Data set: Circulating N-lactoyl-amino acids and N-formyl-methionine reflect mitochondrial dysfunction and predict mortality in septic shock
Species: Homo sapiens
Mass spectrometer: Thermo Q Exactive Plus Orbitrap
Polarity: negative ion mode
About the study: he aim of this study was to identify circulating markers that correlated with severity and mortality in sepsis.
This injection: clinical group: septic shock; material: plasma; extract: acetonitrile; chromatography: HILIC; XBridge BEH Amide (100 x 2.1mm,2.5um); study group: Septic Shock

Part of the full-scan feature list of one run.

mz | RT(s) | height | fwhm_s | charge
509.275 | 232 | 3.0e5 | 5 | -
576.994 | 232 | 2.3e5 | 4 | -
186.077 | 232 | 2.0e5 | 7 | -
344.969 | 232 | 1.9e5 | 6 | -
516.031 | 232 | 1.8e5 | 5 | -
157.123 | 232 | 1.6e5 | 16 | -
561.056 | 232 | 1.6e5 | 6 | -
115.076 | 232 | 1.5e5 | 39 | -
164.057 | 232 | 1.5e5 | 7 | -
143.108 | 232 | 1.4e5 | 14 | -
516.973 | 232 | 1.2e5 | 5 | -
132.868 | 232 | 1.1e5 | 9 | -
511.291 | 233 | 1.4e6 | 6 | 1
101.061 | 233 | 1.2e6 | 34 | 1
135.895 | 233 | 1.2e6 | 7 | -
528.089 | 233 | 6.6e5 | 5 | 1
407.037 | 233 | 5.3e5 | 5 | -
152.011 | 233 | 4.2e5 | 5 | -
225.098 | 233 | 3.9e5 | 9 | -
98.967 | 233 | 3.1e5 | 19 | -
344.054 | 233 | 3.1e5 | 5 | -
391.176 | 233 | 2.4e5 | 7 | -
116.928 | 233 | 2.2e5 | 13 | -
405.075 | 233 | 2.1e5 | 6 | -
96.009 | 233 | 1.6e5 | 15 | -
322.006 | 233 | 1.5e5 | 6 | -
153.869 | 233 | 1.3e5 | 6 | -
99.020 | 233 | 1.1e5 | 16 | -
199.098 | 233 | 9.4e4 | 9 | -
409.091 | 234 | 8.6e5 | 6 | -
399.166 | 234 | 8.1e5 | 6 | 1
681.134 | 234 | 7.2e5 | 6 | 1
155.002 | 234 | 6.0e5 | 13 | -
431.073 | 234 | 6.0e5 | 7 | 1
294.113 | 234 | 5.1e5 | 5 | -
355.035 | 234 | 4.0e5 | 6 | -
591.103 | 234 | 3.7e5 | 5 | -
189.040 | 234 | 3.1e5 | 7 | -
411.088 | 234 | 2.8e5 | 5 | -
231.018 | 234 | 2.3e5 | 8 | -
